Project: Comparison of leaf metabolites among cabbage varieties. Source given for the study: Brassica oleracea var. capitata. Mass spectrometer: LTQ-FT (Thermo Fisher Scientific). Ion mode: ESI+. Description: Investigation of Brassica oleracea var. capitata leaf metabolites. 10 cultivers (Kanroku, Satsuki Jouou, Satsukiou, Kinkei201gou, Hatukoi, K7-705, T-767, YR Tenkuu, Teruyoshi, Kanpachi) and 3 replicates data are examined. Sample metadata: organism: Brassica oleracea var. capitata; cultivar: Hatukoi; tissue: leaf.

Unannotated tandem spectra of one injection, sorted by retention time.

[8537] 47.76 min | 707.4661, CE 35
strong (>30%): 595.4356
medium (5-30%): 613.4260
weak (<5%): 690.6432 689.1691 609.3918 577.6714 573.6080 559.6579 521.5319 519.4552 483.3581 451.3816 387.2098 369.3105

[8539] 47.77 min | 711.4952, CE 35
strong (>30%): 599.3948
medium (5-30%): 693.5013 625.1491 600.0270 598.0515 571.7818 499.2940 497.7397
weak (<5%): 647.3456 631.3102 581.4579 395.3591 373.3077 367.4293

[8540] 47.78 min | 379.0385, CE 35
strong (>30%): 310.9534 309.9742

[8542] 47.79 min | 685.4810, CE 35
strong (>30%): 666.9100 643.5992 618.8161 573.4066
medium (5-30%): 670.2382 667.6438 630.6422 587.8151 555.2639 473.5325 436.4202 415.2050 405.3266 376.3051

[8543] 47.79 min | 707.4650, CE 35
strong (>30%): 595.3616
medium (5-30%): 613.6414
weak (<5%): 689.4785 661.5974 612.6194 573.1295 559.5633 521.6265 497.9766 451.1713 411.2555 408.1829 366.2653 317.1633

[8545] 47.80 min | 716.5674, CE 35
strong (>30%): 686.1780 684.8290 656.4500 618.3401 604.4796 578.5189 573.3493 518.5498 428.8414 420.2177 377.3737
medium (5-30%): 448.8000 438.0368 312.9810

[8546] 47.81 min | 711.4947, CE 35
strong (>30%): 599.5692
medium (5-30%): 693.3876 679.2804 457.3325
weak (<5%): 696.5944 640.4479 620.2155 611.0022 597.4798 575.5220 513.2034 501.3504 387.2444 352.1597

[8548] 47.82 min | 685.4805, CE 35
strong (>30%): 587.5685 573.4277 317.3328
medium (5-30%): 667.5445 666.5060 653.3068 639.4349 615.4892 609.5535 555.1913 540.4732 425.1860 411.2472 271.1654

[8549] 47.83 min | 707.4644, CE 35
strong (>30%): 595.4316
weak (<5%): 689.2075 613.4557 577.3961 573.5065 539.4358 535.4865 525.5093 521.5009 503.5129 485.4149 451.3327 447.3502

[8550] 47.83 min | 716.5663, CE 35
strong (>30%): 698.1930 667.2859 644.4909 618.5908 604.5130 492.3123 491.4239 459.1693 371.2136 346.1319 333.3902
medium (5-30%): 646.5428 504.3995 379.2544

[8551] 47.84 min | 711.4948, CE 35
strong (>30%): 599.4210
medium (5-30%): 693.7455 600.1249 598.2655 594.3063 503.3984 455.3168 403.3937 319.2663 295.2054
weak (<5%): 625.7586 625.1294 613.3707 569.5162

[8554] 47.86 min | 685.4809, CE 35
strong (>30%): 653.5481 627.5761 587.3817 573.6364 540.4011 472.7930 349.4156 346.8743 273.1254 267.2156
medium (5-30%): 669.2380 667.5115 657.2612 531.5463

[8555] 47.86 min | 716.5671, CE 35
strong (>30%): 698.5325 636.1761 618.6834 604.5734 586.4814 573.4895 505.0855 492.3199 491.0648 352.0263
medium (5-30%): 555.4606 535.5037 337.0671 296.1796

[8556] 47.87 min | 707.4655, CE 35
strong (>30%): 595.4297
weak (<5%): 679.0240 675.4976 609.4322 573.5179 559.6163 539.1680 521.4951 493.3936 466.3890 437.1301 424.1715 393.3078 283.0893

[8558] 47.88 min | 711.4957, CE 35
strong (>30%): 599.5333
medium (5-30%): 694.7136 622.4319 613.2673 598.1575 429.4189
weak (<5%): 693.4753 597.5270 570.1381 563.7412 538.4341 445.0239 427.2379 375.0195

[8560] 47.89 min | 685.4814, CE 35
strong (>30%): 627.3353 602.3893 573.5442 317.3873 289.2592
medium (5-30%): 666.8082 599.4734 587.3089 486.3318 476.5125 349.2156 334.1879 331.3553 275.0861

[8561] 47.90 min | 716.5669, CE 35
strong (>30%): 699.5457 618.4054 575.1105 504.0509 492.2175 491.3107 465.3357 428.1854
medium (5-30%): 604.5628 573.5342 572.3416 554.2326 406.1483 310.3148

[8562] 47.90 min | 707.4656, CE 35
strong (>30%): 595.4703
medium (5-30%): 613.6082
weak (<5%): 596.1202 577.2286 573.4720 553.5391 469.3026 451.2869 411.4047 371.9912 367.2569 351.2712 342.0217 309.3251

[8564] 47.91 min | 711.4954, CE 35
strong (>30%): 599.3154
medium (5-30%): 694.3340 644.0625 613.0530 594.6361 577.4804 507.5524 502.3406 486.5457
weak (<5%): 692.5574 579.4887 472.1287 446.0931 374.4154

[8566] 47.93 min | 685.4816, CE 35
strong (>30%): 667.3848 654.6224 639.4791 587.2930 585.4914 560.1374 473.4960 412.4109 407.4654 389.0114 324.9307 317.0172 277.2288
medium (5-30%): 573.7970

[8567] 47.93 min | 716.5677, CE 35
strong (>30%): 492.3069
medium (5-30%): 698.8165 674.3035 656.8802 604.6955 577.1590 573.2951 570.4667 554.3103 491.4232 466.3134 465.3626 464.4744 460.3400

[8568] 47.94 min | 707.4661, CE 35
strong (>30%): 595.6188
medium (5-30%): 573.3563 521.3557 471.5060
weak (<5%): 689.5743 619.1066 609.3893 577.7151 559.5273 539.6059 531.4963 499.1790 383.1906 352.3359

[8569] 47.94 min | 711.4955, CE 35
strong (>30%): 613.1718 599.4286
medium (5-30%): 692.2784 622.3470 617.3537 616.5960 598.5910 581.6927 524.2598 489.3358 473.1496 460.4162 385.1498 374.7394

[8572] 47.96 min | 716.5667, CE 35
strong (>30%): 604.3895 589.1562 492.3987 491.5251
medium (5-30%): 630.5142 620.3163 618.6403 573.4182 560.8272 536.4547 504.3682 466.3799 465.3498 358.3636

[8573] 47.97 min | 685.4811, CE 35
strong (>30%): 666.7820 654.7639 639.4640 625.6576 587.4102 572.9985 459.1009 392.0999 356.4197 261.0016
medium (5-30%): 667.8776 519.8487 465.1460 394.9609

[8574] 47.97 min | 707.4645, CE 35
strong (>30%): 595.4646
weak (<5%): 689.3574 675.3752 613.5317 609.3855 573.7645 549.6251 539.5020 535.4587 395.3412 367.2031 278.1416 269.1324 216.9206

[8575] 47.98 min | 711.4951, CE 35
strong (>30%): 599.4617
medium (5-30%): 693.4071 631.5052 613.2820 469.5082
weak (<5%): 683.7193 640.5513 617.6899 581.5401 511.2921 489.3346 403.1714 280.1861 273.3240

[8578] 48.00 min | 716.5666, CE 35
strong (>30%): 492.2993 491.3289
medium (5-30%): 698.6497 695.3105 684.7368 618.2932 604.3298 589.6786 560.5349 522.3013 498.9805 466.2219 465.0126 379.3364

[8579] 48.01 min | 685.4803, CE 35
strong (>30%): 667.1127 654.9651 653.6652 642.0562 637.5431 627.5958 573.5297 569.1852 388.3903 317.1705
medium (5-30%): 587.3771 529.3774 521.3717 371.4457

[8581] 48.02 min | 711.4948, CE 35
strong (>30%): 599.3904
medium (5-30%): 684.2345 679.1558 625.6559 539.4501 536.4999 474.4677 375.2006 310.1928
weak (<5%): 675.7037 674.4886 655.4903 507.2137 361.3978

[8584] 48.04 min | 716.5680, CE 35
strong (>30%): 699.4968 604.4352 585.5175 575.1285 554.4243 548.3398 492.3298 466.0915 465.3527 438.3143 404.4798
medium (5-30%): 652.7672 504.2466 241.1604

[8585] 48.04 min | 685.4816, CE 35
strong (>30%): 667.5997 627.2537 626.3878 587.3652 586.0054 573.4725 437.5240 425.4109
medium (5-30%): 639.1884 625.4307 542.3220 503.7153 457.2902 429.8356

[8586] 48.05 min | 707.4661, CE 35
strong (>30%): 595.4599
medium (5-30%): 613.4544 609.3438
weak (<5%): 689.4111 688.2047 675.5793 661.4938 622.0049 573.6871 521.4888 503.4866 451.3087 374.9894 369.2856

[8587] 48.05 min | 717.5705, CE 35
strong (>30%): 619.2878 605.4411 576.3537 574.6317 492.5193 455.6659 409.4299
medium (5-30%): 700.2476 698.6155 674.6005 554.6267 493.3909 474.2122 467.2316

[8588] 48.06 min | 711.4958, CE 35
strong (>30%): 599.3838
medium (5-30%): 693.9051 692.8174 600.0375 581.4592 498.5687 281.2656
weak (<5%): 665.4680 651.6669 631.7721 620.5547 613.5090 597.3437 429.3556

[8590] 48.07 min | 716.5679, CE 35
strong (>30%): 618.5296 604.4077 588.4518 575.2665 573.4520 554.4015 544.0746 492.1073 491.1649 478.0125
medium (5-30%): 466.2291 459.2269 404.0217 281.2355

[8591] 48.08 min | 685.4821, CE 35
strong (>30%): 653.4760 643.0323 627.0704 626.3072 625.3624 582.4465 573.5005 428.8625
medium (5-30%): 657.6533 562.3838 558.4100 499.3536 441.4916 427.4291

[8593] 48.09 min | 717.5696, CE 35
strong (>30%): 699.4922 698.7885 619.4684 605.2491 597.4924 574.2984 561.7001 503.2379 493.4305 492.5299 491.3555 471.2704 435.4083 411.3665

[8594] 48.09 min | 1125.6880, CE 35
strong (>30%): 1067.6075 1066.5592
medium (5-30%): 1107.7279 1106.6362 996.6289 995.7117
weak (<5%): 1097.7701 1096.6331 1062.6157 1039.6095 1038.7910 995.0612 899.5482 864.4985

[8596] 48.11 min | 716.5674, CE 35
strong (>30%): 698.5146 604.6226 492.4266 491.2518 466.3453 465.2451
medium (5-30%): 700.5701 619.5179 608.0809 587.0751 554.3837 487.4052 445.0045 408.4293

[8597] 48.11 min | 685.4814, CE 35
strong (>30%): 676.8535 667.5576 652.9285 626.5528 573.7682 558.9643 523.2961 495.0348 473.2369 337.3224
medium (5-30%): 647.4061 499.5038 363.9353 221.2075

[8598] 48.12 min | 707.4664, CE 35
strong (>30%): 595.4953
weak (<5%): 689.7820 613.5768 608.3246 559.4021 539.1924 521.2123 519.5677 499.4883 467.4490 451.3094 427.2850 345.2726 269.3008

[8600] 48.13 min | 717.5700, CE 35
strong (>30%): 605.4125 505.3005 490.9692
medium (5-30%): 699.2078 619.5805 618.6568 599.4261 581.4834 573.9084 556.3988 492.9000 370.7943 356.0421 349.0664

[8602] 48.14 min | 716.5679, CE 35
strong (>30%): 573.5024 554.5072
medium (5-30%): 698.9203 618.3477 604.4293 596.3759 575.6350 536.5462 517.3784 503.1572 492.4355 465.1902
weak (<5%): 491.3803 466.2576

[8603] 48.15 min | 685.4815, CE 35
strong (>30%): 667.4740 625.1225 587.5817 573.5206
medium (5-30%): 666.8159 649.5843 626.7369 579.8002 571.6839 451.3378 426.3219 420.1705 414.0312 389.2883

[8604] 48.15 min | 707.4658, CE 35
strong (>30%): 595.5314
medium (5-30%): 613.5441
weak (<5%): 690.8350 689.8127 689.0860 638.6611 577.4421 573.4246 559.4751 539.5071 521.4599 495.6013 433.4739

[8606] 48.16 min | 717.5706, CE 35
strong (>30%): 700.4803 619.4065 605.6164 576.0473 574.3585 555.6150 537.8675 519.3765 503.3608 492.2075 491.2820 405.0415 331.3237 267.0830

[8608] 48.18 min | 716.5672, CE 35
strong (>30%): 575.4410 573.3847 554.5180
medium (5-30%): 698.6061 684.8107 604.5784 553.8975 536.3594 504.6620 462.3496
weak (<5%): 596.3088 492.2680 373.0911 343.9066

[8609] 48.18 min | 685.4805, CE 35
strong (>30%): 667.6438 666.2796 643.4374 593.6263 587.5065 573.6135 523.8337 473.5580 425.2192 393.2110 317.3159 259.1936
medium (5-30%): 667.0095 544.2288

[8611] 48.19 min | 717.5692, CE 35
strong (>30%): 699.8148 619.5422 605.3742 574.4015 555.4417 491.0621
medium (5-30%): 700.4709 577.4982 569.3460 504.7513 423.1154 383.3005 371.8427 277.1049

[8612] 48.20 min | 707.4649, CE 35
strong (>30%): 595.4696
medium (5-30%): 689.4736 613.4615 573.4775
weak (<5%): 675.5721 563.2051 559.5093 527.5561 509.5295 451.4619 450.8013 369.1780 335.2193 307.1036

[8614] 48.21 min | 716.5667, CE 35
strong (>30%): 699.6777 698.3173 604.3905 573.6058 554.4665 536.4497 502.5015 499.3594 492.3812 465.4949 452.2589
medium (5-30%): 641.0605 609.3754 431.0729

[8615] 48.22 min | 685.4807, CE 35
strong (>30%): 667.3289 666.4485 646.4355 627.5417 625.5477 587.8979 573.3846 405.2009 376.1508
medium (5-30%): 668.4290 640.7047 591.5859 445.4688 275.1494

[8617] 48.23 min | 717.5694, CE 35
strong (>30%): 619.2238 605.4542 574.4391 555.6082 307.1567
medium (5-30%): 700.8068 686.2573 681.4468 675.4553 674.3698 667.5311 569.7809 566.4182 513.4189

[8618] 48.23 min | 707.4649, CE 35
strong (>30%): 595.6022
medium (5-30%): 679.5815 609.4435 594.8627
weak (<5%): 689.7853 675.6113 663.5787 659.7108 613.6484 600.6057 573.5215 559.3851 521.4767 468.7064

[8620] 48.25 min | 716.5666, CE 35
strong (>30%): 573.3029 554.2675
medium (5-30%): 671.2565 604.6699 589.6158 580.4329 578.0553 575.0508 554.9760 532.1559 507.6535 437.9819 414.9804 357.2809

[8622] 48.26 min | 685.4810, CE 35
strong (>30%): 667.1190 655.6418 587.5443 573.5037 472.3608
medium (5-30%): 668.2075 653.4359 605.6551 598.2053 524.4078 427.6942 387.6617 356.6501 317.1816

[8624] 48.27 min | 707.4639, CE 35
strong (>30%): 595.4061
medium (5-30%): 689.5154 613.5692 577.4496
weak (<5%): 688.6107 609.2120 521.4884 499.3198 469.3248 451.3033 433.1302 407.2471 379.3617 351.2807

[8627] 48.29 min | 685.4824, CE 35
strong (>30%): 666.6191 643.5837 556.3580 478.3109 475.9074 472.5086 459.2552 426.4324 425.1001 403.0361 393.2316 334.3958 320.1127 277.2676

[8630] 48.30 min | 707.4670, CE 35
strong (>30%): 595.4520
medium (5-30%): 521.4127
weak (<5%): 689.3425 613.6472 609.2095 587.6389 573.2139 539.9626 539.3004 489.5396 429.3342 369.3773 352.3166 337.0867

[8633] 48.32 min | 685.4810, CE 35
strong (>30%): 667.8095 667.0328 653.3074 630.6265 605.9781 598.7461 597.2537 591.6705 587.6665 579.2377 573.1083 570.3954 562.1023 476.0976

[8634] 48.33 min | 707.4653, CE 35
strong (>30%): 595.4482
medium (5-30%): 689.4449 675.4968 577.5643 573.6132
weak (<5%): 613.6898 579.9232 521.3087 498.5839 494.5481 450.8079 371.6569 317.0482 239.0491

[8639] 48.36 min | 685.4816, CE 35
strong (>30%): 667.1679 648.3516 628.8187 607.2698 587.5652 573.3713 567.4654 394.1634 390.2769 377.7202
medium (5-30%): 561.0598 525.3653 418.2076 346.9328

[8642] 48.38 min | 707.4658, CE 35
strong (>30%): 595.4329
medium (5-30%): 573.3826
weak (<5%): 613.4280 601.5068 577.7947 509.2371 463.4337 441.1796 437.4120 429.4345 425.3496 373.4341 343.1229 303.1054

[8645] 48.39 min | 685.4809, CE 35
strong (>30%): 575.4592 573.3170
medium (5-30%): 667.5851 653.1559 628.2087 587.7011 584.5808 556.3442 509.7144 507.1594 313.3544 275.2218 250.0953 247.9971

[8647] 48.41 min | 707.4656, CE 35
strong (>30%): 595.3994
medium (5-30%): 577.4031 573.3920 539.3206
weak (<5%): 689.3937 675.5264 647.3723 609.4048 605.4406 563.3566 469.4626 447.4747 419.3652 401.4016

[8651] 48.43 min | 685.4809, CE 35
strong (>30%): 667.7291 627.4752 626.4269 624.6551 587.8090 573.4423 546.1270 474.5554
medium (5-30%): 666.2532 665.6487 418.4485 405.2388 317.3051 280.6996

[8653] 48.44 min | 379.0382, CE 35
strong (>30%): 310.9584 309.9648

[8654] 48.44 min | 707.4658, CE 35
strong (>30%): 595.4074
weak (<5%): 689.5729 675.5756 622.3625 613.6189 573.5248 518.4559

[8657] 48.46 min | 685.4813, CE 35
strong (>30%): 667.5748 666.8957 629.1898 626.4970 625.4809 573.6732 556.4750 555.6065 487.3394 471.2409 460.1564 429.2393 416.9354 384.9247

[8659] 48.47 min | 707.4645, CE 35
strong (>30%): 595.5244
medium (5-30%): 613.6824 573.3826 521.4495
weak (<5%): 689.7034 675.6275 634.9173 624.5396 513.2283 509.3478 481.1374 352.3332 329.3342 269.0956

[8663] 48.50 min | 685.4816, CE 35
strong (>30%): 667.0480 573.5378
medium (5-30%): 668.4307 655.4706 653.1747 622.2558 591.5555 587.4870 583.2150 514.3779 492.5820 491.7662 472.1932 243.2186

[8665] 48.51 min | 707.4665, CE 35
strong (>30%): 595.4058
medium (5-30%): 613.5744 521.3722
weak (<5%): 689.4758 675.5833 663.6520 573.4850 542.4599 539.5831 469.1960 423.1618 353.3255 293.2681 243.1247

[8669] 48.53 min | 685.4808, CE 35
strong (>30%): 668.6905 667.2639 573.5112 475.2320 395.2480 345.0993 207.0320
medium (5-30%): 627.7250 611.9671 587.7584 553.2443 406.6580 389.0930 308.9302

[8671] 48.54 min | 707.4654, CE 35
strong (>30%): 595.3597
weak (<5%): 664.9890 662.9203 633.3573 627.3087 613.6967 596.0242 573.6226 572.8469 540.9518 525.4164 507.5248 423.5139 301.2571

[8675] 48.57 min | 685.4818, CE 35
strong (>30%): 573.2802 313.0986
medium (5-30%): 668.7260 644.3122 641.2059 626.6778 625.4952 477.8052 390.8724 351.4269 346.8216 341.1326 319.2982 257.0750

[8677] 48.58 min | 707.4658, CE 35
strong (>30%): 595.5295
medium (5-30%): 497.3255
weak (<5%): 613.3047 573.8132 573.1976 559.5807 547.2975 521.5031 511.3928 469.3120 461.4348 451.3268 423.4333 253.0013

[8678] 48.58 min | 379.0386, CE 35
strong (>30%): 311.0601 310.0360

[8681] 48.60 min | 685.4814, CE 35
strong (>30%): 667.5366 573.3627 558.3516 373.3237
medium (5-30%): 625.1251 622.6045 591.6542 587.4340 583.4265 524.2614 465.1619 421.4368 362.1821 317.3098

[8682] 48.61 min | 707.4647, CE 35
strong (>30%): 595.4770
medium (5-30%): 649.2858 609.6093 447.2458
weak (<5%): 689.5848 688.9155 661.9495 613.6240 573.4186 559.7332 503.5281 485.4728 451.2997 417.1847

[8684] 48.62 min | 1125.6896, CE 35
strong (>30%): 1067.6119 1066.6289
medium (5-30%): 1107.6479 1106.6412 1097.6062 1065.8096 996.5989
weak (<5%): 1096.5776 1063.7449 1039.5627 1038.5940 995.7178 865.5859 864.4093

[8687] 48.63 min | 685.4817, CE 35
strong (>30%): 667.7241 666.9604 627.6218 573.3601 513.4367 473.2163 390.7852 389.3220
medium (5-30%): 657.5806 653.0357 569.7391 405.1880 397.3428 334.8941

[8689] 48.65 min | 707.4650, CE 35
strong (>30%): 595.5440
medium (5-30%): 539.3900
weak (<5%): 690.4266 689.7569 689.1437 612.7026 573.5199 531.6948 523.5235 521.7597 425.1815 385.2039 352.4008 299.3147

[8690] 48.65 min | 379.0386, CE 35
strong (>30%): 310.9292 309.9352

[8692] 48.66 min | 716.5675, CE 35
strong (>30%): 685.0801 604.1170 575.7601 573.4809 554.2884 520.6741 519.9879 460.4806 393.3251 279.1876
medium (5-30%): 536.3271 498.2908 465.3709 438.2805

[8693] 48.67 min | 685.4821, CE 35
strong (>30%): 667.4990 598.7122 587.2812 573.6594 486.3560 473.4562 430.1197 426.2953
medium (5-30%): 559.3321 429.3316 383.2923 319.0224 317.2068 304.3470

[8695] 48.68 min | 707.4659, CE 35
strong (>30%): 595.5292
medium (5-30%): 675.7253
weak (<5%): 690.3614 613.9621 609.4456 577.8287 573.5507 546.5411 520.5182 495.5218 489.7762 435.7178 387.4329 207.0924

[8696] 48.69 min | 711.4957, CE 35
strong (>30%): 599.3747
medium (5-30%): 600.1696 317.1760
weak (<5%): 693.3135 663.3972 617.6344 487.3986 483.5038 472.4631 439.1334 437.1110 402.7141 401.4839 308.0972

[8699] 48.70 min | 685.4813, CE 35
strong (>30%): 667.4888 653.3630 573.2950
medium (5-30%): 666.8156 626.9766 610.2897 575.6939 514.4218 434.2721 429.3839 425.0889 390.8459 373.4240 325.1973

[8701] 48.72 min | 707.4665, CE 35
strong (>30%): 595.4808
medium (5-30%): 573.4863
weak (<5%): 649.3647 613.6903 577.4790 559.2971 521.5154 508.3806 503.4034 451.4042 447.1954 395.3494 352.1813 323.2646

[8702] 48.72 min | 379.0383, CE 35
strong (>30%): 311.0339 310.1299
